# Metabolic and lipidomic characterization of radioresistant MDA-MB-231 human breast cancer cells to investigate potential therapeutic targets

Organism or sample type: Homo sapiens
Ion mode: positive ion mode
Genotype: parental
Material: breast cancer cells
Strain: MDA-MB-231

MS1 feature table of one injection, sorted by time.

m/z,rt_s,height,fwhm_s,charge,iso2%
795.6,46,2.0e4,11,-,-
812.2,46,1.8e4,17,-,-
705.5,46,1.6e4,3,-,-
792.3,46,2.4e4,4,1,-
776.5,46,1.9e4,3,-,-
842.8,46,1.6e4,6,-,-
626.0,46,1.6e4,2,-,-
641.0,46,2.2e4,5,-,-
616.7,46,1.7e4,10,-,-
628.8,46,1.6e4,4,-,-
1008.6,46,1.6e4,2,-,-
768.4,46,2.5e4,5,1,-
626.7,46,2.5e4,19,-,-
625.6,46,2.2e4,14,-,-
614.4,46,1.6e4,5,-,-
746.8,47,2.6e4,1,-,-
776.2,47,2.4e4,11,-,-
808.6,47,2.2e4,5,-,-
799.7,47,2.1e4,2,-,-
1168.4,47,1.8e4,2,-,-
586.0,47,1.6e4,3,-,-
608.6,47,3.0e4,4,-,-
1014.1,47,2.2e4,3,-,-
1014.8,47,1.6e4,2,-,-
504.6,47,1.9e4,10,-,-
721.4,47,2.6e4,6,-,-
641.4,47,1.9e4,13,-,-
531.8,47,1.8e4,3,-,-
596.2,47,1.8e4,3,-,-
744.4,47,2.2e4,5,-,-
720.0,47,1.6e4,1,-,-
1009.5,47,2.6e4,3,-,-
810.3,47,2.0e4,1,-,-
735.4,47,1.9e4,3,-,-
1042.5,47,1.7e4,2,-,-
826.8,47,1.6e4,9,1,-
833.1,47,2.4e4,5,-,-
1008.7,47,1.7e4,4,-,-
744.5,47,1.6e4,1,-,-
606.8,47,1.6e4,5,-,-
